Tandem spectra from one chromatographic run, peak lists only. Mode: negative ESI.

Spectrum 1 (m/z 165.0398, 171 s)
74.9893:0.068|91.0206:0.044|92.9999:0.053|149.0085:1.000|165.0399:0.157

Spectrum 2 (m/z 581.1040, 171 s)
59.0124:0.307|74.9234:0.103|76.9511:0.102|87.9543:0.110|89.0414:0.175|174.2066:0.115|282.9953:0.299|299.0263:0.480|340.9828:0.702|415.0052:0.152|431.0334:0.357|490.9988:0.833|521.0821:1.000

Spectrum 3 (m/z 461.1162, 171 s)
89.0414:0.856|264.9850:0.033|281.0158:0.261|282.9947:0.083|339.0038:0.169|355.0356:0.081|357.0144:0.030|371.0658:1.000|445.0841:0.097|461.1159:0.033

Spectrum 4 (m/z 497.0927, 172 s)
54.9595:0.657|149.8587:0.799|158.0991:0.812|188.0706:1.000

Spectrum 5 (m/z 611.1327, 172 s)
85.9916:0.076|89.0415:0.234|122.1639:0.075|137.9504:0.093|144.8275:0.093|282.9952:0.105|340.9826:0.832|391.0945:0.090|398.9712:0.147|415.0036:0.318|431.0332:0.360|444.1245:0.090|489.5981:0.091|521.0835:1.000

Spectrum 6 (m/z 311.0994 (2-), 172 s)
60.3999:0.189|72.9060:0.203|73.5034:0.182|80.9942:0.183|89.0415:0.842|90.1114:0.175|107.2742:0.172|108.6756:0.199|221.0491:0.313|229.8174:0.248|279.0373:0.231|311.0998:1.000

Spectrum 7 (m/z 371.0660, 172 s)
89.0414:1.000|149.0081:0.052|223.0282:0.097|264.9850:0.043|281.0162:0.200|282.9957:0.041|339.0034:0.108|357.0118:0.023|371.0661:0.195

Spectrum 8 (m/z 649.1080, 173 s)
78.3226:0.632|90.4060:0.666|92.1587:0.836|523.0834:1.000

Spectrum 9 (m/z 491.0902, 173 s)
51.9696:0.293|62.9954:0.316|206.0933:0.379|268.9439:1.000|342.9623:0.548|358.9918:0.779|377.0028:0.374|449.0465:0.657|491.0937:0.423

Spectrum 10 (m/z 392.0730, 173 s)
53.9864:0.105|56.9853:0.106|57.0535:0.111|75.9421:0.133|89.9673:0.146|209.9761:0.274|210.9727:0.242|211.9730:0.158|283.9959:0.295|284.9935:0.439|285.9933:0.775|300.0287:0.354|301.0247:0.495|302.0248:1.000

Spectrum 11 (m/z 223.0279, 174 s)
74.9893:0.048|92.9999:0.025|149.0086:0.040|206.9964:0.024|223.0280:1.000

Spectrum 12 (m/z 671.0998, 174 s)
491.0000:1.000

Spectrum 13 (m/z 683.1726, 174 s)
89.0414:1.000|163.0616:0.101|340.9827:0.170|414.9987:0.159|593.1231:0.605

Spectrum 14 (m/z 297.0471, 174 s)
74.9894:0.033|93.0003:0.017|149.0085:0.777|223.0281:0.043|264.9847:0.454|281.0161:0.288|282.9949:0.071|297.0473:1.000

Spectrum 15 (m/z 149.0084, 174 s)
59.9657:0.009|74.9892:0.084|92.9999:0.067|118.9617:0.005|149.0085:1.000

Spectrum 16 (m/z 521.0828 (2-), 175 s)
50.3720:0.024|51.6511:0.026|55.9014:0.028|59.0124:0.500|65.9363:0.031|89.0414:1.000|92.1592:0.028|97.4050:0.032|208.9758:0.039|266.9644:0.048|281.0157:0.198|282.9952:0.273|299.0270:0.235|339.0030:0.085|340.9419:0.044|340.9826:0.912|342.9244:0.032|342.9626:0.106|358.9948:0.032|371.0661:0.914|374.5464:0.034|398.9709:0.107|415.0018:0.201|431.0334:0.424|445.0860:0.111|449.0430:0.058|461.1161:0.127|505.0522:0.075|521.0826:0.716

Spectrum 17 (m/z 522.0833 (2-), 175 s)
50.6310:0.034|59.0124:0.619|78.6205:0.039|89.0414:1.000|90.0406:0.097|120.0604:0.043|140.5303:0.048|281.0158:0.048|282.0172:0.133|282.9951:0.260|283.9960:0.202|299.0266:0.108|300.0271:0.139|340.0040:0.085|340.9826:0.557|341.9830:0.846|343.9615:0.110|356.0368:0.059|370.0751:0.047|371.0671:0.248|372.0669:0.982|399.9719:0.214|416.0020:0.248|431.0313:0.114|432.0331:0.415|434.0106:0.061|446.0863:0.152|450.0436:0.050|462.1174:0.213|479.0969:0.054|502.7701:0.048|506.0545:0.138|522.0837:0.974

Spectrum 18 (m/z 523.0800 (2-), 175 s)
57.6048:0.032|59.0124:0.502|75.3331:0.037|89.0414:0.876|91.0382:0.123|144.2560:0.043|152.3006:0.042|182.4407:0.036|186.3181:0.037|260.9515:0.042|271.5917:0.040|281.0168:0.084|282.9930:0.082|283.0186:0.065|283.9960:0.074|284.9931:0.150|299.0276:0.074|300.0262:0.076|301.0241:0.134|340.9807:0.312|341.9821:0.186|342.9815:0.804|344.9595:0.061|371.0654:0.193|372.0671:0.135|373.0635:0.869|400.9712:0.179|416.9990:0.292|431.0323:0.058|432.0340:0.075|433.0314:0.580|447.0835:0.085|451.0403:0.085|463.1161:0.170|507.0495:0.103|523.0811:1.000

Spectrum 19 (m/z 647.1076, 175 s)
53.9978:0.131|61.0705:0.129|84.0069:0.139|89.0412:0.198|340.9822:0.366|449.0453:0.175|494.7205:0.166|521.0826:1.000

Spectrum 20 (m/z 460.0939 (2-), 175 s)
59.0556:0.023|89.0414:0.955|101.8243:0.020|126.5660:0.022|213.5343:0.021|264.9856:0.042|281.0157:0.316|282.9936:0.112|284.3705:0.026|339.0034:0.166|348.2814:0.023|355.0351:0.078|357.0152:0.023|371.0661:1.000|375.0266:0.021|445.0858:0.127

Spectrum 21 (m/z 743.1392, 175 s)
89.0414:0.592|156.0492:0.068|163.2015:0.069|358.2187:0.076|402.2374:0.076|416.9852:0.074|491.0000:1.000|563.0335:0.113|653.0898:0.313

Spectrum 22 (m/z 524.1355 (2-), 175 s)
59.0124:0.642|61.9869:0.509|68.5964:0.087|70.6264:0.087|73.4466:0.102|89.0414:1.000|90.0409:0.173|91.0384:0.143|121.9427:0.086|169.4299:0.122|282.0181:0.131|284.9922:0.201|285.9924:0.148|323.8574:0.114|340.9833:0.167|341.9847:0.406|342.9801:0.586|343.9826:0.867|372.0667:0.206|373.0635:0.336|374.0661:0.845|401.9671:0.162|417.9991:0.382|433.0305:0.167|434.0323:0.585|448.0827:0.128|452.0397:0.140|464.1147:0.136

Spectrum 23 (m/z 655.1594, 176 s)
89.0415:0.248|91.0207:1.000|165.0395:0.339|317.3552:0.247|406.3556:0.256|427.9117:0.230|565.0237:0.269

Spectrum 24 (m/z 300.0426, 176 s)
53.9746:0.167|80.1062:0.141|83.0081:0.149|89.9888:0.157|149.0088:0.236|151.0049:0.243|209.9760:0.311|267.9843:0.326|283.9930:1.000

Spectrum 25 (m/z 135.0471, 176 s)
74.9893:0.129|92.9999:1.000

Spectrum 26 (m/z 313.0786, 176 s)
74.9893:0.161|91.0207:1.000|92.9999:0.099

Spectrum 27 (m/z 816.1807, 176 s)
78.9388:0.274|85.0580:0.287|89.0415:1.000|203.1870:0.284|215.8436:0.309|356.7359:0.457|517.4633:0.349|617.0595:0.452|702.6784:0.379

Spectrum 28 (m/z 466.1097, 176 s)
69.0522:0.067|89.0414:0.742|90.0406:0.114|90.0454:0.111|91.0383:0.540|92.8933:0.081|267.3166:0.076|283.0130:0.173|284.0144:0.237|344.0010:0.147|374.0633:0.574|375.0645:0.347|376.0625:1.000|450.0846:0.114

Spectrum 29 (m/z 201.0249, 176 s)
59.0124:1.000|157.0346:0.064|159.0141:0.054|201.0248:0.103

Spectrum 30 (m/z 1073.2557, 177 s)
115.9130:0.074|340.9828:0.314|399.8683:0.098|431.0328:0.269|473.3852:0.084|483.0044:0.085|485.1693:0.084|513.3242:0.081|521.0834:1.000|658.0688:0.086|853.8171:0.092|859.7676:0.111

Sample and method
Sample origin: Homo sapiens
Instrument: Thermo Scientific Q Exactive Orbitrap
Sample: clinical group: secondary progressive multiple sclerosis; treatment: intracerebroventricular transplantation of allogeneic neural stem cells; time: 1 month after transplantation; material: cerebrospinal fluid; method: lipidomics negative mode; time group: FU1
Study: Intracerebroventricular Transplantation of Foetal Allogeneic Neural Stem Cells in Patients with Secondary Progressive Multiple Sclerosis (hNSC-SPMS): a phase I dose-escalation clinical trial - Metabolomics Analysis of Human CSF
